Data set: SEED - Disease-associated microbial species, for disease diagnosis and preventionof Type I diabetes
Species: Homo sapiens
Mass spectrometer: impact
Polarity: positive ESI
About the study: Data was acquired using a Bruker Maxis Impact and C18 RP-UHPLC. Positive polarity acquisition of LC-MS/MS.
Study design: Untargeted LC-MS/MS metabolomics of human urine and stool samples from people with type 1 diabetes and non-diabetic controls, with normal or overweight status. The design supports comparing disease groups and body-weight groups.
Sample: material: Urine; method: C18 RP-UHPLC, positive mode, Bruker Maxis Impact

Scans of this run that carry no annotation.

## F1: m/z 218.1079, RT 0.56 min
mz: 218.109 174.099 160.076 156.137 126.090 124.074 105.070 95.050 86.097 84.082
Int.: 100 21 32 21 29 39 23 24 23 61

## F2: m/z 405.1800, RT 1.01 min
mz: 341.165 263.081 245.070 235.086 227.062 218.077 217.075 199.065 183.097 181.053
Int.: 6 29 78 28 9 13 100 40 6 10

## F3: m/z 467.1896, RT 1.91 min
mz: 467.189 449.177 283.151 271.093 267.157 267.124 255.120 253.102 235.048 233.077
Int.: 100 10 7 6 7 17 7 9 8 7

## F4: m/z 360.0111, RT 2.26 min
mz: 358.226 201.043 199.064 185.084 182.059 181.051 167.070 153.055 151.035 105.034
Int.: 6 6 6 8 9 100 14 13 6 10

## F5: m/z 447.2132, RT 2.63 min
mz: 445.236 303.086 263.135 261.111 261.067 151.040 146.138 145.134 128.107 86.097
Int.: 5 7 4 7 5 12 12 100 23 11

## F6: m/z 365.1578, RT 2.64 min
mz: 363.163 306.161 305.158
Int.: 100 6 37

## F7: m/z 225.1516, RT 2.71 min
mz: 223.151 208.152 207.150 179.155 123.083 119.086 109.076 97.073 96.069 95.060
Int.: 5 12 100 31 4 4 12 4 20 5

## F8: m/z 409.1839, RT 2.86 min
mz: 409.189 407.190 350.189 349.184
Int.: 10 100 5 30

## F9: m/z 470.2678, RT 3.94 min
mz: 470.270 468.348 468.271 467.268 346.187 345.184 277.097 181.053 166.087 126.092
Int.: 57 15 11 15 23 100 11 9 11 12

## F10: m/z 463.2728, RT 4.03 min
mz: 431.284 413.272 325.183 307.172 251.181 225.131 183.117 133.102 125.098 107.050
Int.: 83 92 65 100 74 84 87 64 77 75

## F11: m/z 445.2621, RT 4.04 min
mz: 445.267 443.270 431.338 430.336 343.195 325.184 307.172 283.173 265.161 128.073
Int.: 11 7 13 100 7 13 12 8 13 9

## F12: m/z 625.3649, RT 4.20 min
mz: 623.037 622.034 594.342 593.339 558.022 540.011 477.993 469.257 468.254 344.176
Int.: 27 100 5 13 4 12 5 6 18 6

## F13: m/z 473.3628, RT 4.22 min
mz: 471.224 345.147 341.247 311.226 293.214 269.225 211.135 188.149 187.146 128.108
Int.: 11 22 12 14 25 20 11 12 100 19

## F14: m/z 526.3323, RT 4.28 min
mz: 526.333 524.365 524.316 523.290 402.251 401.248 383.238 259.147 180.105 143.109
Int.: 90 8 12 13 31 100 17 15 9 10

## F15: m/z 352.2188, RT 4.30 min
mz: 352.220 350.207 335.209 334.207 333.209 322.205 317.196 316.194 304.194 288.199
Int.: 100 4 6 27 14 6 7 38 3 17

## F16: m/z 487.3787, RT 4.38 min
mz: 487.379 359.163 355.262 311.226 293.215 283.241 201.162 142.124 139.113 128.108
Int.: 12 12 18 13 21 14 100 13 14 14

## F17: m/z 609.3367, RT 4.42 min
mz: 607.407 485.289 484.286 360.204 359.201 319.170 304.177 303.173 181.107 180.104
Int.: 7 29 81 9 37 11 8 38 9 100

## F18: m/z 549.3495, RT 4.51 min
mz: 549.350 426.278 425.271 424.265 302.196 301.192 300.187 299.179
Int.: 45 14 25 22 4 27 100 53

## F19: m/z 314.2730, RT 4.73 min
mz: 296.265 278.253 258.155 186.152 168.142 149.061 129.149 128.145 105.034 95.086
Int.: 4 4 4 5 13 15 9 100 6 4

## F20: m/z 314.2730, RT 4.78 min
mz: 172.136 155.128 154.125 143.165 142.161 109.103 83.087
Int.: 21 3 37 8 100 4 3

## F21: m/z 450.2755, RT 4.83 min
mz: 415.238 397.228 246.145 245.142 228.135 227.131 189.115 171.104 125.098 97.103
Int.: 30 16 9 61 15 100 36 26 41 15

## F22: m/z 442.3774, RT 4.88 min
mz: 440.323 313.253 256.250 255.246 196.209
Int.: 3 3 17 100 12

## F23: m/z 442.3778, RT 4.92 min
mz: 300.241 299.237 270.265 269.263 241.202 240.199 210.224 128.109
Int.: 15 83 18 100 4 27 12 5

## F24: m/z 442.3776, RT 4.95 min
mz: 442.378 423.364 300.240 299.237 270.266 269.262 240.199 210.225 145.135 128.109
Int.: 14 22 13 68 18 100 21 12 8 9

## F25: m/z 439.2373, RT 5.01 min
mz: 439.237 437.306 436.282 286.225 285.221 267.211 226.184 141.068
Int.: 4 11 4 13 100 5 19 15

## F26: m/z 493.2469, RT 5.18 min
mz: 493.248 491.305 491.269 490.291 305.141 267.123 250.117 249.114 245.141 189.117
Int.: 100 15 15 4 27 5 8 59 6 4

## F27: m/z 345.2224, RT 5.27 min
mz: 345.221 286.203 285.201 284.205 219.080 216.069 206.071 184.078 147.059 146.062
Int.: 43 17 100 45 24 13 17 17 20 39

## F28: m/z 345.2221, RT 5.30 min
mz: 345.221 286.206 285.201 284.206 219.079 206.072 184.078 161.074 147.058 146.062
Int.: 35 18 100 44 23 14 18 11 16 35

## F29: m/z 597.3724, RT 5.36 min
mz: 597.371 595.353 423.207 409.189 305.191 181.108 180.105
Int.: 11 8 4 3 8 12 100

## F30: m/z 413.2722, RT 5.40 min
mz: 413.273 411.278 410.266 209.122 147.118 133.104 109.103 107.087 93.072 81.072
Int.: 100 82 5 7 3 4 4 3 3 4

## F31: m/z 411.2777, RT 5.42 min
mz: 411.278 409.316 409.262 269.142 209.123 159.121 147.119 105.073
Int.: 40 4 100 6 4 4 4 3

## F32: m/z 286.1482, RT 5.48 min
mz: 286.147 202.062 201.058 173.063 171.046 151.101 143.051 135.046 115.056 112.077
Int.: 15 11 100 14 27 4 24 41 18 5

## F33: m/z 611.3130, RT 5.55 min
mz: 611.313 609.336 438.224 437.221 424.209 423.205 227.131 213.116 211.097 197.082
Int.: 100 4 3 10 4 16 3 2 5 2

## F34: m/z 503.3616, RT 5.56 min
mz: 503.362 501.345 501.291 500.375 500.312 345.208 261.114 161.132 109.104 95.087
Int.: 100 12 8 1 1 1 1 1 1 1

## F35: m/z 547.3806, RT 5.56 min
mz: 545.359 529.345 387.245 359.248 245.143 227.129 217.147 189.116 171.104 125.099
Int.: 100 13 20 13 14 18 13 15 18 28

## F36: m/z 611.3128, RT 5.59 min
mz: 611.315 609.335 437.221 424.208 423.204 413.274 373.278 355.271 309.263 211.097
Int.: 100 15 11 6 24 7 9 12 12 6

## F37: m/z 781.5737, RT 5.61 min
mz: 392.294 391.291 374.283 373.280 356.272 355.269 338.262 337.258 310.266 309.263
Int.: 13 45 28 100 22 80 4 17 11 45

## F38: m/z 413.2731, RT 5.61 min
mz: 413.273 411.231 401.763 401.260 392.757 392.254 356.273 355.269 309.262 215.183
Int.: 100 1 2 1 2 1 1 2 1 1

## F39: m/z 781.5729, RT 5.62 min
mz: 392.295 391.291 374.284 373.280 356.273 355.269 338.261 337.258 310.267 309.263
Int.: 12 42 29 100 25 89 6 20 13 53

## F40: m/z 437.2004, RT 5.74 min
mz: 437.201 435.279 434.270 375.263 303.123 135.084 121.103 120.088 119.087 107.084
Int.: 100 20 1 1 3 1 1 1 2 1

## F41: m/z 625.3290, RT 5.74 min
mz: 625.330 623.041 622.039 558.025 540.014 477.997 476.002 438.225 437.223 211.098
Int.: 56 26 100 4 12 5 3 4 16 5

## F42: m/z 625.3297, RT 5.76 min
mz: 625.329 623.041 622.039 558.025 540.015 477.997 437.222
Int.: 23 25 100 4 12 5 6

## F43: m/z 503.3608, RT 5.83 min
mz: 503.363 501.347 501.298 500.389 500.339 488.346 148.062 125.098 119.088 109.104
Int.: 100 52 16 3 4 3 2 3 3 3

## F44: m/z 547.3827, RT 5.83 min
mz: 547.385 545.367 544.345 337.241 335.225 286.183 233.081 227.134 226.090 125.096
Int.: 100 56 4 4 4 2 2 3 3 2

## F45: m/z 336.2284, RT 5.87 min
mz: 336.229 334.217 294.248 247.088 195.106 161.135 149.064 105.071 95.087 81.073
Int.: 100 31 38 27 21 20 27 23 36 23

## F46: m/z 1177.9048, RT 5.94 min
mz: 786.610 785.607 376.300 375.297 359.292 358.289 357.286 339.275
Int.: 7 13 5 18 3 25 100 5

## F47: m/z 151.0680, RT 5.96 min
mz: 149.063 106.040 105.037 96.055 95.051 77.041
Int.: 16 15 100 3 30 26

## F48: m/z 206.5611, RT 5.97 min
mz: 198.022 197.017 179.004 160.994 150.988 117.004 106.038 105.036 95.052 77.041
Int.: 7 100 58 22 9 8 7 95 16 8

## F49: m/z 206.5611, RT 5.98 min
mz: 198.021 197.016 179.004 160.994 150.990 117.003 106.038 105.036 95.051 77.041
Int.: 5 86 35 19 9 7 10 100 18 21

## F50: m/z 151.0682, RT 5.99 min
mz: 149.062 106.040 105.038 95.051 77.040
Int.: 19 20 100 43 32

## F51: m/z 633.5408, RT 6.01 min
mz: 300.267 299.264 282.257 281.253 264.245 263.242 245.231 155.146 149.063 97.103
Int.: 14 67 19 100 13 56 35 14 13 13

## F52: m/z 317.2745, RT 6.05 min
mz: 149.063 147.120 133.103 123.120 121.103 109.103 105.036 95.087 83.087 81.072
Int.: 100 10 12 9 10 17 47 23 10 17

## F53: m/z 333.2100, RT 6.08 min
mz: 333.209 285.191 267.179 215.110 197.101 191.112 173.061 150.067 149.063 105.036
Int.: 30 12 7 11 8 6 6 9 100 34

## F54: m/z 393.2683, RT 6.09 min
mz: 393.268 391.254 391.213 375.268 263.082 245.073 228.134 125.099 109.104 107.086
Int.: 100 12 3 3 3 5 4 4 3 2

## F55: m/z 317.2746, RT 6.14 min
mz: 149.063 147.119 133.103 123.119 109.103 107.088 97.102 95.088 83.088 81.071
Int.: 40 31 38 36 60 32 30 100 34 59

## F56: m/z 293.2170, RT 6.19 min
mz: 293.217 165.131 152.118 151.115 149.098 107.052 105.071 95.051 91.056 81.072
Int.: 39 7 12 100 7 8 7 24 8 7

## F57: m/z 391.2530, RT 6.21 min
mz: 391.254 389.243 375.309 263.083 229.077 227.065 219.064 215.063 147.121 109.101
Int.: 100 3 2 1 1 1 2 2 2 2

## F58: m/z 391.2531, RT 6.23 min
mz: 391.253 389.237 389.198 219.061 159.120 149.135 145.103 121.102 109.105 107.087
Int.: 100 2 1 1 1 1 1 1 1 1

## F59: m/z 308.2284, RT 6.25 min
mz: 290.217 288.200 262.221 193.146 192.142 178.127 165.114 164.110 138.130 122.062
Int.: 13 6 9 10 87 7 9 100 6 7

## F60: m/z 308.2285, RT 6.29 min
mz: 306.214 290.215 207.141 194.130 193.126 192.142 179.112 178.127 164.111 123.048
Int.: 10 12 37 16 100 47 11 9 40 14

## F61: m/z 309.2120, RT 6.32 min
mz: 194.129 193.126 179.110 123.047
Int.: 11 100 5 11

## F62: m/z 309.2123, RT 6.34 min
mz: 208.210 194.129 193.126 179.110 165.094 123.046
Int.: 4 10 100 6 8 12

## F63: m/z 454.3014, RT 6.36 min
mz: 451.311 451.280 315.287 314.283 313.280 282.284 155.014 135.120 109.104 98.985
Int.: 4 3 4 22 100 18 19 3 4 5

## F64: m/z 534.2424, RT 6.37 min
mz: 532.378 531.374 193.090 150.066 149.062 105.036
Int.: 10 20 10 9 100 10

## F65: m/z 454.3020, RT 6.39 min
mz: 314.283 313.280 283.291 282.285 173.024 155.013 109.102 98.986 95.087 81.071
Int.: 22 100 4 17 4 15 3 5 4 3

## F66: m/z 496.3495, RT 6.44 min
mz: 496.350 493.324 478.337 313.281 185.079 184.077 125.002 104.109 86.098
Int.: 17 5 3 5 7 100 6 23 4

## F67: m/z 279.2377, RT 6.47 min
mz: 135.119 131.088 123.120 121.103 109.103 107.088 95.087 81.072 79.056 67.056
Int.: 31 17 23 25 32 37 95 100 31 34

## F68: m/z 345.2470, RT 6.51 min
mz: 345.246 164.081 163.079 106.039 105.036
Int.: 4 10 100 7 98

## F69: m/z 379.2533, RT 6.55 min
mz: 379.253 377.285 377.241 164.082 163.080 155.090 133.103 121.108 109.104 105.035
Int.: 100 11 17 8 82 6 7 7 8 49

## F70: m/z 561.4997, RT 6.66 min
mz: 561.499 559.392 543.487 463.388 419.398 405.383 321.287 307.269 109.103 95.087
Int.: 100 27 12 7 9 8 7 11 7 9

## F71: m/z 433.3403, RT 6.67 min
mz: 415.369 415.330 414.368 274.231 273.228 256.219 255.216 253.202 161.137 147.120
Int.: 11 15 41 20 84 21 100 12 21 15

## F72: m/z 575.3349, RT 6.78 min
mz: 575.331 573.411 573.319 407.213 331.195 299.156 298.154 247.211 177.117 133.089
Int.: 60 20 19 10 20 21 100 9 10 14

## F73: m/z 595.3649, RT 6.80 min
mz: 595.363 593.691 593.356 451.239 407.211 177.116 166.094 144.081 133.089 89.062
Int.: 100 11 16 6 5 8 5 6 12 7

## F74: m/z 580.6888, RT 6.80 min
mz: 580.687 579.017 578.877 578.681 578.377 451.241 407.214 177.116 133.089 89.062
Int.: 100 17 16 20 26 8 9 8 13 9

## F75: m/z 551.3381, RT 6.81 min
mz: 551.335 549.664 549.387 549.330 548.376 407.213 247.212 177.116 133.089 89.062
Int.: 100 18 11 29 9 9 7 9 16 12

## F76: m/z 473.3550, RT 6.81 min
mz: 473.355 471.342 470.347 317.218 235.175 231.089 189.167 155.016 133.103 98.987
Int.: 100 18 1 1 1 1 1 1 1 1

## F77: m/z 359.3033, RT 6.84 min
mz: 359.303 195.143 163.153 149.136 135.120 133.105 121.104 109.104 107.088 95.088
Int.: 55 36 49 92 100 31 51 52 51 45

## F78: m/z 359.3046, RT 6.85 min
mz: 359.304 163.153 149.137 135.121 121.105 109.104 107.089 95.088 93.073 81.073
Int.: 43 44 90 100 68 63 60 51 29 29

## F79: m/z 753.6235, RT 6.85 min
mz: 750.976 750.474 749.972 360.309 359.305 341.294 323.283 195.143 163.153 149.137
Int.: 9 25 36 28 100 16 10 11 9 12

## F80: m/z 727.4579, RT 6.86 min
mz: 727.457 725.466 724.449 451.244 291.241 247.212 177.118 166.096 133.090 89.062
Int.: 100 3 2 2 3 4 3 2 7 3

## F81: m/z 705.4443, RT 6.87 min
mz: 705.443 451.243 359.304 291.240 247.214 177.117 166.096 144.081 133.090 89.063
Int.: 100 2 3 3 4 3 2 2 5 2

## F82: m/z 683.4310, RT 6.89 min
mz: 683.430 681.439 680.425 407.216 291.240 247.213 177.118 144.082 133.090 89.062
Int.: 100 3 4 2 2 4 3 2 7 4

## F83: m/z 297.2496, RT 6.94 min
mz: 170.129 169.127 155.147 135.120 121.104 109.104 107.088 95.088 93.073 81.072
Int.: 8 100 26 13 11 23 9 35 10 26

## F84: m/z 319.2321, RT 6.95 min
mz: 319.233 317.205 245.071 207.057 189.052 147.119 135.121 107.089 81.073
Int.: 100 10 8 6 5 6 6 5 6

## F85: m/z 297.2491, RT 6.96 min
mz: 183.142 169.164 169.126 155.147 135.120 109.104 95.088 93.072 81.072 79.056
Int.: 20 10 100 23 13 24 44 12 29 10

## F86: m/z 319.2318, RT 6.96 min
mz: 319.232 317.200 281.106 277.101 263.082 251.087 121.105 107.087 95.089 71.090
Int.: 100 8 5 6 6 7 5 5 10 5

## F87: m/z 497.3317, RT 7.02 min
mz: 497.331 495.325 494.825 494.321 241.222 177.117 155.014 133.090 98.987 89.062
Int.: 100 6 5 5 9 3 17 6 5 7

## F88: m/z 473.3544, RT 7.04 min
mz: 473.356 471.343 471.302 427.330 133.090 89.062
Int.: 100 1 1 1 1 1

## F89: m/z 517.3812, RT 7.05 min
mz: 517.383 515.373 515.330 177.116 133.089 89.062
Int.: 100 2 2 1 2 1

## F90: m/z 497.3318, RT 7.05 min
mz: 497.331 495.327 494.825 494.323 241.223 177.117 155.014 133.089 98.987 89.062
Int.: 100 3 4 5 6 2 5 4 2 4

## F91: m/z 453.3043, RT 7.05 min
mz: 453.304 451.309 450.796 450.296 275.116 241.222 177.117 133.089 89.062 85.104
Int.: 100 5 8 12 3 7 2 6 6 2

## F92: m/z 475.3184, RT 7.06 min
mz: 475.318 473.356 472.310
Int.: 38 100 4

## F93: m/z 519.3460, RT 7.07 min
mz: 519.345 517.383 516.335
Int.: 84 100 4

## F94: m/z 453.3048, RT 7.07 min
mz: 453.304 451.306 450.796 450.296 275.115 241.223 177.116 133.089 89.062 85.103
Int.: 100 5 9 14 3 6 2 7 5 2

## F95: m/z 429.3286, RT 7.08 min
mz: 429.329 427.309 427.278 357.239 339.229 277.102 165.095 151.080 133.090 89.063
Int.: 100 1 1 1 1 1 1 1 1 1

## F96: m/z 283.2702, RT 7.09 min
mz: 149.136 135.120 121.104 107.088 97.103 97.067 95.088 93.072 83.088 81.072
Int.: 76 100 92 74 64 45 87 80 75 48

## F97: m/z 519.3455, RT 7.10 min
mz: 519.346 517.384 516.838 516.337 177.117 133.090 89.062
Int.: 100 34 4 5 2 3 2

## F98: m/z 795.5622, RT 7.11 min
mz: 795.563 793.547
Int.: 100 2

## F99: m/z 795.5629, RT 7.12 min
mz: 795.563 793.547
Int.: 100 2

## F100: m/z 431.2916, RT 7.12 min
mz: 431.292 429.329 428.784 428.282 277.102 271.213 251.087 161.137 133.088 89.062
Int.: 72 100 25 29 4 8 4 4 10 10

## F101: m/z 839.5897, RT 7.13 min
mz: 839.590 837.576 133.089
Int.: 100 1 1

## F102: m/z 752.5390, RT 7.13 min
mz: 752.539 750.526 749.518
Int.: 100 2 3

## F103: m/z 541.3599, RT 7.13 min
mz: 541.360 539.361 538.853 538.349 363.172 241.222 177.117 144.081 133.089 89.062
Int.: 100 3 3 5 1 1 3 1 4 3

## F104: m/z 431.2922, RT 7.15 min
mz: 431.291 429.329 428.785 428.283 289.224 277.103 253.201 251.086 133.089 89.062
Int.: 62 100 25 25 5 5 3 6 10 9

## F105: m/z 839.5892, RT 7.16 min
mz: 839.590 837.575 133.089
Int.: 100 1 1

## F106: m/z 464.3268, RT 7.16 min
mz: 464.323 375.209 333.196 289.170 177.116 144.080 133.089 89.062 85.103 71.087
Int.: 10 10 19 19 46 9 78 100 24 11

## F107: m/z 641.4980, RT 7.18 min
mz: 575.421 221.143 177.117 134.093 133.089 113.136 99.120 89.062 85.103 71.088
Int.: 6 7 44 7 100 6 5 62 13 7

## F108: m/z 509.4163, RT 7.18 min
mz: 507.341 333.195 327.209 289.168 283.182 177.116 134.093 133.089 89.062 85.104
Int.: 26 7 12 11 6 38 7 100 67 18

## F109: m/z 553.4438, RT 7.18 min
mz: 551.364 371.236 333.195 221.143 177.116 134.093 133.089 89.062 85.103 71.088
Int.: 12 9 8 8 41 7 100 68 19 8

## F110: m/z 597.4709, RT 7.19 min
mz: 595.393 415.262 221.145 177.117 134.092 133.089 113.135 89.062 85.103 71.087
Int.: 5 6 7 42 8 100 7 62 14 8

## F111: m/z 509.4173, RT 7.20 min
mz: 507.345 333.200 327.213 289.172 177.116 134.092 133.089 89.062 85.104 71.089
Int.: 11 13 9 11 41 7 100 87 27 16

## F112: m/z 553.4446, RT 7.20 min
mz: 551.365 371.238 333.194 221.144 177.116 134.094 133.089 89.062 85.103 71.088
Int.: 8 7 7 8 42 7 100 67 20 8

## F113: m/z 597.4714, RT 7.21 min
mz: 415.265 362.245 221.144 177.116 134.093 133.089 117.094 89.062 85.103 71.088
Int.: 6 6 7 43 8 100 7 66 13 8

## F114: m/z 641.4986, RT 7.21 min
mz: 575.428 362.243 221.144 177.117 134.093 133.089 117.093 89.062 87.046 85.104
Int.: 8 7 10 46 6 100 8 59 6 13

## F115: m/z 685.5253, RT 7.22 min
mz: 619.453 271.270 221.145 177.117 134.093 133.089 117.094 113.135 89.062 85.103
Int.: 8 6 12 50 7 100 8 7 54 13

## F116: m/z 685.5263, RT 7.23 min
mz: 619.455 221.144 183.216 177.117 134.093 133.089 117.094 89.062 85.103 71.088
Int.: 10 9 7 44 8 100 9 57 14 8

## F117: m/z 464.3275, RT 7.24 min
mz: 377.226 333.198 289.170 283.180 177.117 165.095 133.089 89.062 85.103 71.088
Int.: 8 20 15 13 35 31 100 85 22 12

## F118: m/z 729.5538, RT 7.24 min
mz: 663.481 270.323 221.145 183.215 177.117 134.092 133.089 117.094 89.062 85.103
Int.: 18 9 12 15 51 11 100 9 50 14
